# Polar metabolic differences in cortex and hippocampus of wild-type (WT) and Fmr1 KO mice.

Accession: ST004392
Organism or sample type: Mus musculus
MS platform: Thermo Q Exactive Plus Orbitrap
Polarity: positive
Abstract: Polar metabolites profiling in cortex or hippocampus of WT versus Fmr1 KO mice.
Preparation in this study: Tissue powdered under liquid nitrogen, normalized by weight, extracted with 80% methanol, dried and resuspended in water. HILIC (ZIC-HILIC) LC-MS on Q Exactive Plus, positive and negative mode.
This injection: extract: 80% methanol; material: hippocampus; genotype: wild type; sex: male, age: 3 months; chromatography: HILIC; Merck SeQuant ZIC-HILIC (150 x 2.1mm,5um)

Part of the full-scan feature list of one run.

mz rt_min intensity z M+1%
710.792 10.71 1.1e5 - -
250.051 10.71 9.6e4 - -
840.603 10.71 8.6e4 - -
159.100 10.71 7.8e4 - -
128.107 10.71 6.9e4 - -
114.128 10.71 6.4e4 - -
669.078 10.73 1.3e5 - -
827.756 10.73 1.2e5 - -
114.111 10.76 1.8e5 - -
651.114 10.76 9.7e4 - -
107.071 10.76 6.1e4 - -
307.585 10.78 6.4e5 - -
635.141 10.78 6.0e5 1 24
238.038 10.78 2.7e5 - -
484.116 10.78 1.3e5 - -
746.384 10.78 9.7e4 - -
212.087 10.78 7.9e4 - -
355.073 10.78 4.9e4 - -
308.082 10.81 1.8e5 - -
736.089 10.81 1.4e5 - -
98.097 10.81 1.1e5 - -
790.480 10.81 8.7e4 - -
259.092 10.81 7.8e4 - -
172.116 10.83 7.8e4 - -
162.112 10.85 7.4e5 - -
126.022 10.85 4.8e5 - -
134.045 10.85 3.3e5 - -
129.066 10.85 2.5e5 - -
102.055 10.85 2.3e5 - -
102.128 10.85 1.4e5 - -
168.990 10.85 1.0e5 - -
184.181 10.85 1.0e5 - -
158.165 10.85 9.1e4 - -
118.065 10.85 9.0e4 - -
150.979 10.85 7.9e4 - -
590.089 10.85 7.9e4 - -
76.076 10.85 7.7e4 - -
324.217 10.85 7.7e4 - -
83.086 10.85 5.9e4 - -
706.077 10.88 1.0e5 - -
417.376 10.88 9.3e4 - -
205.155 10.88 6.3e4 - -
95.061 10.90 1.1e5 - -
428.275 10.90 8.1e4 - -
280.162 10.90 7.4e4 - -
146.980 10.93 7.1e5 - -
188.115 10.93 2.6e5 - -
375.223 10.93 2.2e5 - -
102.092 10.93 2.1e5 - -
97.076 10.93 2.1e5 - -
141.139 10.93 2.0e5 - -
103.956 10.93 1.8e5 - -
120.102 10.93 1.4e5 - -
179.126 10.93 7.5e4 - -
310.096 10.93 6.9e4 - -
89.071 10.93 6.7e4 - -
263.087 10.95 4.3e5 - -
245.077 10.95 3.9e5 - -
298.187 10.95 3.3e5 - -
107.049 10.95 1.1e5 - -
259.021 10.95 1.1e5 - -
689.123 10.98 1.1e5 - -
214.099 10.98 8.2e4 - -
114.128 10.98 6.7e4 - -
249.071 11.00 3.3e5 - -
194.084 11.00 2.0e5 - -
103.087 11.00 1.5e5 - -
127.039 11.00 8.1e4 - -
117.102 11.02 7.1e4 - -
243.026 11.02 6.9e4 - -
466.014 11.05 2.9e5 - -
989.172 11.07 2.5e5 - -
152.057 11.10 3.4e5 - -
930.438 11.10 1.1e5 3 107
935.220 11.10 1.1e5 - -
338.030 11.10 1.0e5 - -
839.800 11.10 9.4e4 - -
990.698 11.12 1.0e5 - -
839.648 11.12 8.6e4 - -
164.128 11.12 7.2e4 - -
986.641 11.12 7.1e4 - -
932.886 11.15 3.5e5 - -
322.992 11.15 3.3e5 - -
991.352 11.15 1.6e5 - -
932.439 11.15 1.6e5 - -
990.935 11.15 1.5e5 - -
884.209 11.15 1.2e5 - -
266.966 11.15 1.1e5 - -
929.770 11.15 9.7e4 - -
840.298 11.17 2.6e5 - -
986.112 11.17 2.4e5 - -
932.997 11.17 2.3e5 - -
934.996 11.17 2.1e5 - -
256.030 11.17 1.9e5 - -
988.173 11.17 1.7e5 - -
839.748 11.17 1.6e5 2 111
935.939 11.17 1.5e5 - -
886.946 11.17 1.5e5 - -
936.163 11.17 1.3e5 - -
840.847 11.17 1.3e5 - -
990.758 11.17 1.2e5 - -
840.549 11.19 4.0e5 - -
884.998 11.19 4.0e5 - -
885.682 11.19 2.2e5 - -
933.163 11.19 1.9e5 - -
886.733 11.19 1.7e5 - -
933.330 11.19 1.3e5 - -
935.717 11.19 1.2e5 3 145
986.171 11.19 1.2e5 - -
929.827 11.19 1.0e5 - -
434.985 11.19 8.6e4 - -
884.471 11.22 6.8e5 - -
90.055 11.22 6.5e5 - -
840.399 11.22 4.8e5 - -
987.583 11.22 4.2e5 - -
932.775 11.22 3.8e5 - -
932.830 11.22 3.5e5 - -
987.937 11.22 3.5e5 - -
988.231 11.22 3.4e5 - -
935.883 11.22 3.1e5 - -
987.643 11.22 2.8e5 - -
934.276 11.22 2.3e5 2 96
930.496 11.22 2.3e5 - -
935.829 11.22 2.1e5 - -
936.219 11.22 2.1e5 - -
984.350 11.22 1.9e5 - -
883.682 11.22 1.8e5 - -
800.379 11.22 1.6e5 - -
885.735 11.22 1.6e5 - -
989.642 11.22 1.2e5 - -
627.201 11.22 1.1e5 - -
103.746 11.22 9.9e4 - -
109.869 11.22 9.6e4 - -
230.990 11.22 9.2e4 - -
109.829 11.22 8.4e4 - -
236.998 11.22 7.1e4 - -
103.771 11.22 6.8e4 - -
934.109 11.24 5.4e5 - -
989.055 11.24 5.0e5 - -
884.366 11.24 2.8e5 - -
987.819 11.24 2.7e5 - -
883.838 11.24 2.4e5 - -
800.570 11.24 2.3e5 - -
933.052 11.24 2.0e5 3 115
839.549 11.24 1.9e5 - -
885.104 11.24 1.8e5 - -
883.892 11.24 1.6e5 - -
936.108 11.24 1.6e5 - -
985.287 11.24 1.1e5 - -
986.583 11.24 1.1e5 - -
109.842 11.24 1.0e5 - -
886.472 11.24 1.0e5 - -
103.759 11.24 1.0e5 - -
933.442 11.27 4.1e5 - -
840.349 11.27 3.1e5 - -
989.114 11.27 3.0e5 1 65
987.762 11.27 2.8e5 - -
800.428 11.27 2.1e5 - -
800.524 11.27 2.0e5 - -
936.277 11.27 1.8e5 - -
986.348 11.27 1.6e5 - -
987.996 11.27 1.5e5 - -
985.053 11.27 1.3e5 - -
109.862 11.27 9.3e4 - -
109.836 11.27 9.2e4 - -
884.524 11.29 5.4e5 - -
840.598 11.29 3.9e5 - -
987.703 11.29 2.8e5 - -
987.406 11.29 2.5e5 - -
934.884 11.29 2.3e5 - -
931.829 11.29 2.1e5 - -
840.899 11.29 2.0e5 - -
990.877 11.29 1.7e5 - -
930.553 11.29 1.3e5 - -
109.856 11.29 1.1e5 - -
109.849 11.29 1.1e5 - -
929.441 11.29 1.1e5 - -
990.229 11.29 1.1e5 - -
990.525 11.29 1.1e5 - -
103.765 11.29 9.4e4 - -
101.060 11.29 9.2e4 - -
886.680 11.29 8.9e4 - -
931.660 11.29 8.9e4 - -
840.150 11.29 8.8e4 - -
988.290 11.32 5.6e5 - -
884.946 11.32 5.2e5 - -
840.500 11.32 4.5e5 - -
840.749 11.32 3.4e5 - -
130.086 11.32 3.0e5 - -
987.524 11.32 2.9e5 - -
987.465 11.32 2.8e5 - -
885.051 11.32 2.1e5 - -
353.003 11.32 1.9e5 - -
883.944 11.32 1.9e5 - -
985.996 11.32 1.8e5 - -
934.831 11.32 1.7e5 3 90
640.045 11.32 1.3e5 - -
985.525 11.32 1.2e5 1 62
406.145 11.32 1.1e5 - -
985.761 11.32 1.1e5 - -
